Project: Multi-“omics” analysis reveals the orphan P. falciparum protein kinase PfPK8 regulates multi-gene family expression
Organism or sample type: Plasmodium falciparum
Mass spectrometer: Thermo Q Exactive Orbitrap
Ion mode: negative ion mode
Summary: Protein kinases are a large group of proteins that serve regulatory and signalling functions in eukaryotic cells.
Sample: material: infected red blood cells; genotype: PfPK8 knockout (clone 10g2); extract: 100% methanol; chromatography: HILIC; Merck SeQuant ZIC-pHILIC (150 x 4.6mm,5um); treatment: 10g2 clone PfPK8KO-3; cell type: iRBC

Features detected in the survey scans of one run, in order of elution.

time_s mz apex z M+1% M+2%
788 123.902 3.7e5 - - -
788 125.900 3.0e5 - - -
788 268.105 2.7e5 1 12 -
788 664.117 1.7e5 1 23 -
788 364.119 1.2e5 1 23 -
788 210.088 7.5e4 - - -
788 127.897 6.1e4 - - -
788 453.335 5.1e4 - - -
789 312.082 7.0e4 - - -
789 248.023 6.4e4 - - -
789 475.150 5.1e4 - - -
790 540.053 6.8e4 - - -
791 646.107 1.3e5 - - -
791 250.081 7.3e4 - - -
791 452.038 5.1e4 - - -
792 160.949 6.3e4 - - -
793 511.111 1.8e5 1 19 -
793 487.255 1.5e5 - - -
793 288.120 7.9e4 - - -
794 739.498 4.4e5 - - -
794 112.995 3.6e5 - - -
794 399.250 1.4e5 1 29 -
794 213.161 1.2e5 - - -
794 510.268 6.9e4 1 33 -
795 678.500 2.5e5 - - -
795 100.986 2.3e5 - - -
795 171.103 1.3e5 - - -
795 257.612 7.7e4 - - -
796 516.231 2.8e5 1 28 -
796 131.035 9.1e4 - - -
796 632.173 6.3e4 - - -
797 289.068 8.2e4 - - -
797 262.076 5.1e4 - - -
798 740.495 3.8e5 - - -
798 112.993 3.3e5 - - -
798 112.976 3.2e5 - - -
798 662.102 2.9e5 1 30 -
798 241.156 1.5e5 - - -
798 144.976 9.4e4 - - -
798 369.251 7.6e4 - - -
798 143.071 7.0e4 - - -
798 350.041 5.7e4 - - -
799 345.141 8.4e4 - - -
799 679.504 6.1e4 - - -
799 193.051 5.4e4 - - -
800 164.039 2.6e5 - - -
800 515.328 1.7e5 - - -
800 122.968 6.1e4 - - -
801 382.550 5.7e4 2 45 -
801 909.605 5.7e4 - - -
802 112.977 3.7e5 - - -
802 143.083 1.4e5 - - -
802 253.081 9.2e4 - - -
803 328.059 4.0e5 1 12 -
803 444.247 1.5e5 1 22 -
803 344.033 1.1e5 - - -
803 309.109 7.5e4 - - -
803 635.142 5.8e4 - - -
804 630.274 5.0e5 1 26 8
804 741.496 1.3e5 - - -
804 116.960 1.1e5 - - -
804 360.153 9.6e4 - - -
804 683.435 8.4e4 1 37 -
805 314.633 1.1e5 2 33 -
805 613.160 9.3e4 1 25 -
805 766.108 8.3e4 - - -
805 619.237 8.1e4 1 43 -
806 211.084 4.5e5 1 9 -
806 112.994 3.3e5 - - -
806 218.078 1.4e5 - - -
806 306.113 1.1e5 - - -
807 675.122 1.1e5 1 35 -
807 578.161 8.5e4 1 30 -
808 412.031 9.8e4 - - -
808 558.147 8.7e4 1 18 -
809 246.081 6.4e4 - - -
809 306.105 6.3e4 - - -
810 112.977 3.3e5 - - -
810 306.039 8.8e4 - - -
810 259.057 6.7e4 - - -
810 390.020 5.5e4 - - -
811 307.034 3.4e5 1 11 -
811 1022.185 7.3e4 1 28 -
811 346.137 6.2e4 - - -
812 384.012 1.7e5 - - -
812 798.392 1.3e5 1 44 -
812 386.036 1.0e5 - - -
812 424.032 8.6e4 - - -
812 714.509 6.0e4 - - -
812 134.042 5.6e4 - - -
813 1040.182 5.1e5 1 33 13
813 715.100 3.7e5 1 28 5
813 471.105 2.5e5 - - -
813 211.001 2.2e5 - - -
813 172.524 1.9e5 - - -
813 218.067 1.8e5 - - -
813 1062.164 1.5e5 1 45 -
813 1024.561 1.0e5 1 56 -
813 213.017 9.1e4 - - -
813 654.096 7.4e4 - - -
813 366.131 6.9e4 - - -
813 230.022 6.5e4 - - -
813 818.169 6.3e4 - - -
813 753.087 6.0e4 - - -
813 88.040 5.6e4 - - -
814 134.048 4.7e5 1 5 -
814 248.033 2.5e5 1 12 -
814 592.141 2.1e5 1 23 -
814 1000.202 1.6e5 1 39 -
814 731.075 1.1e5 - - -
814 86.514 1.1e5 - - -
814 595.096 1.0e5 - - -
814 96.966 8.2e4 - - -
814 1135.608 7.1e4 1 65 -
814 407.124 5.9e4 - - -
815 730.177 5.0e5 1 32 14
815 1063.589 5.3e4 1 68 -
816 345.986 1.1e5 - - -
816 1077.242 6.9e4 - - -
816 557.144 1.2e5 - - -
817 487.253 3.0e5 1 24 -
817 346.020 2.6e5 - - -
817 444.030 1.1e5 - - -
817 752.159 5.5e4 - - -
817 185.082 5.1e4 - - -
818 101.061 1.2e5 - - -
818 257.078 8.4e4 - - -
818 405.096 8.4e4 - - -
818 493.109 7.5e4 - - -
818 99.045 5.7e4 - - -
819 542.114 4.0e5 - - -
819 241.012 6.7e4 - - -
819 91.022 6.2e4 - - -
819 812.543 6.1e4 - - -
819 164.072 5.1e4 - - -
820 112.979 2.1e5 - - -
820 306.048 5.8e4 - - -
822 471.147 1.4e5 1 11 -
822 219.175 8.9e4 - - -
822 543.117 7.3e4 - - -
822 477.185 7.0e4 - - -
823 103.999 7.0e4 - - -
823 515.091 6.8e4 - - -
823 617.356 6.1e4 - - -
823 228.099 5.6e4 - - -
824 391.110 3.0e5 1 15 -
824 112.978 2.9e5 - - -
824 195.033 1.9e5 - - -
824 195.066 1.5e5 - - -
824 715.469 8.0e4 - - -
824 246.035 7.7e4 - - -
824 242.187 7.2e4 - - -
824 160.949 6.6e4 - - -
824 564.096 5.8e4 - - -
824 246.072 5.6e4 - - -
825 228.052 2.0e5 - - -
825 647.388 1.8e5 1 35 -
825 217.033 1.1e5 - - -
825 245.089 8.7e4 - - -
825 294.180 7.1e4 - - -
825 698.398 5.1e4 - - -
826 237.092 1.1e5 - - -
826 873.556 9.8e4 1 50 -
826 144.976 7.1e4 - - -
826 132.868 6.5e4 - - -
826 116.929 6.0e4 - - -
827 131.046 4.0e5 - - -
827 193.072 7.5e4 - - -
827 129.019 6.9e4 - - -
827 173.046 6.5e4 - - -
828 168.028 2.3e5 - - -
828 332.110 8.6e4 - - -
828 542.222 8.2e4 - - -
828 714.478 6.4e4 - - -
828 246.090 6.2e4 - - -
828 184.002 5.6e4 - - -
828 297.244 5.1e4 - - -
829 112.979 1.7e5 - - -
829 195.070 1.2e5 - - -
829 318.095 9.4e4 - - -
829 598.383 9.2e4 1 30 -
829 528.135 8.2e4 - - -
830 188.057 4.4e5 - - -
830 377.130 3.3e5 1 16 -
830 362.121 1.4e5 - - -
830 545.196 9.8e4 1 31 -
830 203.067 5.7e4 - - -
830 315.081 5.6e4 - - -
831 302.099 3.4e5 1 13 -
831 203.054 3.3e5 - - -
831 313.125 1.4e5 - - -
831 426.246 9.6e4 - - -
831 350.107 7.5e4 - - -
831 295.094 6.6e4 - - -
831 202.083 6.5e4 - - -
831 824.550 5.9e4 1 33 -
831 417.163 5.9e4 - - -
831 283.055 5.7e4 - - -
831 221.051 5.1e4 - - -
832 328.125 4.6e5 1 16 -
832 219.045 2.3e5 - - -
832 251.071 1.8e5 1 22 -
832 112.997 1.4e5 - - -
832 146.034 1.2e5 - - -
832 363.151 7.0e4 - - -
832 433.150 7.0e4 - - -
832 200.174 6.4e4 - - -
832 858.160 5.9e4 - - -
832 148.050 5.9e4 - - -
832 741.504 5.8e4 - - -
832 866.163 5.4e4 - - -
832 431.134 5.4e4 - - -
833 244.069 1.9e5 - - -
833 248.078 1.7e5 - - -
833 163.061 1.5e5 - - -
833 146.041 1.1e5 - - -
833 562.035 1.0e5 - - -
833 912.166 1.0e5 - - -
833 831.138 9.1e4 - - -
833 304.115 5.9e4 - - -
834 248.023 1.7e5 1 13 -
834 230.054 9.7e4 - - -
834 225.062 9.0e4 - - -
834 168.043 8.6e4 - - -
834 115.004 5.1e4 - - -
835 243.062 3.5e5 - - -
835 181.088 2.9e5 - - -
835 753.142 1.8e5 2 77 -
835 181.050 1.4e5 - - -
835 115.040 9.1e4 - - -
835 523.153 7.7e4 - - -
835 187.073 7.4e4 - - -
835 760.079 6.8e4 - - -
835 556.140 6.1e4 - - -
835 146.030 6.0e4 - - -
835 359.213 5.7e4 - - -
835 809.155 3.7e5 1 32 -
835 684.083 1.7e5 1 32 -
835 924.182 1.6e5 - - -
835 145.051 1.5e5 - - -
835 105.936 9.3e4 - - -
835 483.132 6.8e4 - - -
835 115.051 5.8e4 - - -
835 117.056 5.2e4 - - -
836 993.657 4.9e5 2 67 -
836 568.156 1.4e5 1 22 -
836 340.126 1.1e5 - - -
836 146.059 9.9e4 - - -
836 273.073 6.8e4 - - -
837 1147.197 2.8e5 2 118 -
837 991.167 1.3e5 1 22 -
837 131.091 8.9e4 - - -
837 1084.694 5.9e4 - - -
838 265.083 1.6e5 - - -
838 150.525 1.5e5 - - -
839 232.046 3.9e5 - - -
839 112.994 2.8e5 - - -
839 151.021 1.5e5 - - -
839 112.975 1.5e5 - - -
839 303.049 1.4e5 - - -
839 662.603 9.2e4 - - -
839 241.217 8.8e4 - - -
839 408.012 8.6e4 - - -
840 608.138 2.8e5 1 25 -
840 1122.729 2.3e5 - - -
840 112.999 7.7e4 - - -
840 130.051 6.1e4 - - -
841 469.064 1.8e5 - - -
842 969.687 3.9e5 - - -
842 107.690 1.6e5 - - -
842 302.056 1.4e5 - - -
842 410.027 1.3e5 - - -
842 165.526 1.0e5 - - -
842 698.079 8.8e4 - - -
842 152.549 6.8e4 - - -
843 306.018 3.5e5 - - -
843 662.249 2.5e5 - - -
843 662.008 2.5e5 - - -
843 177.034 1.7e5 - - -
843 1123.728 1.5e5 - - -
843 135.541 1.3e5 - - -
843 348.105 1.2e5 - - -
843 272.103 5.2e4 - - -
844 306.135 4.3e5 - - -
844 661.984 3.3e5 - - -
844 143.046 3.0e5 - - -
844 121.041 1.8e5 - - -
844 153.067 1.3e5 - - -
845 254.079 3.9e5 - - -
845 423.153 3.1e5 1 14 -
845 1123.229 2.9e5 - - -
845 153.532 2.3e5 - - -
845 367.990 2.2e5 - - -
845 179.046 1.6e5 - - -
845 160.007 1.4e5 - - -
845 369.987 1.1e5 - - -
845 260.088 9.3e4 - - -
846 288.066 4.4e5 - - -
846 1098.255 1.5e5 1 78 -
846 145.062 1.3e5 - - -
846 359.212 5.1e4 - - -
846 242.078 5.1e4 - - -
847 228.099 2.5e5 - - -
847 112.977 2.2e5 - - -
847 197.057 1.4e5 - - -
847 1227.325 1.2e5 - - -
847 243.614 9.5e4 - - -
847 269.249 8.8e4 - - -
848 210.088 3.2e5 - - -
848 336.167 1.1e5 - - -
848 1252.303 9.4e4 - - -
848 103.015 8.6e4 - - -
848 371.986 8.1e4 - - -
848 920.244 3.6e5 1 46 30
848 337.044 1.7e5 - - -
848 1098.755 1.1e5 2 109 -
848 226.164 8.5e4 - - -
848 171.078 7.7e4 - - -
848 87.056 7.0e4 - - -
849 358.209 3.0e5 - - -
850 211.076 3.0e5 - - -
850 112.993 2.5e5 - - -
850 307.117 1.9e5 - - -
850 842.166 9.4e4 - - -
850 215.092 7.2e4 - - -
850 644.129 6.3e4 - - -
850 406.001 5.7e4 - - -
851 305.998 1.0e5 - - -
851 129.541 8.7e4 - - -
853 533.106 5.0e5 1 24 -
853 635.142 3.8e5 1 24 22
853 1085.272 2.1e5 1 41 -
853 363.099 1.2e5 - - -
853 478.090 1.1e5 - - -
853 404.047 7.9e4 - - -
853 796.225 7.9e4 - - -
853 689.185 7.2e4 - - -
853 942.225 6.7e4 - - -
853 517.111 6.4e4 - - -
853 144.976 5.8e4 - - -
853 112.973 5.5e4 - - -
853 446.135 5.1e4 - - -
853 228.124 5.1e4 - - -
854 110.985 3.7e5 - - -
854 418.069 2.2e5 - - -
854 143.035 1.6e5 - - -
854 302.100 1.3e5 - - -
854 559.237 8.6e4 - - -
854 1134.215 8.2e4 - - -
854 518.160 7.2e4 - - -
854 103.999 6.1e4 - - -
854 191.020 5.8e4 - - -
855 161.046 2.4e5 - - -
855 274.105 2.0e5 - - -
855 651.169 1.0e5 - - -
855 217.030 9.3e4 - - -
855 651.115 8.3e4 - - -
855 180.059 5.8e4 - - -
855 800.172 5.8e4 - - -
856 161.057 3.1e5 - - -
856 242.052 1.3e5 - - -
856 344.032 1.2e5 - - -
856 400.031 1.2e5 - - -
856 563.321 8.5e4 1 28 -
856 329.062 7.6e4 - - -
856 766.342 5.5e4 - - -
857 487.305 3.5e5 1 30 39
857 215.033 2.7e5 - - -
857 112.979 1.6e5 - - -
857 468.130 1.5e5 - - -
857 119.035 1.3e5 - - -
857 193.035 1.3e5 - - -
857 291.049 1.2e5 - - -
857 428.179 1.2e5 - - -
857 943.219 8.7e4 - - -
857 391.136 6.9e4 - - -
857 787.533 5.9e4 - - -
857 116.928 5.3e4 - - -
857 1135.216 5.2e4 - - -
858 713.474 1.2e5 - - -
858 273.073 1.1e5 - - -
858 489.142 9.2e4 - - -
858 417.162 8.7e4 - - -
858 258.038 8.5e4 - - -
858 516.278 5.8e4 - - -
858 119.050 5.5e4 - - -
859 389.131 8.6e4 - - -
860 298.114 1.5e5 - - -
860 250.093 1.0e5 - - -
860 640.139 8.4e4 - - -
860 421.113 5.9e4 - - -
860 584.367 5.8e4 - - -
860 491.083 5.7e4 - - -
860 242.140 5.6e4 - - -
860 185.082 5.5e4 - - -
860 810.159 5.4e4 - - -
860 242.187 5.3e4 - - -
861 475.112 1.9e5 - - -
861 174.041 1.9e5 - - -
861 563.180 1.7e5 - - -
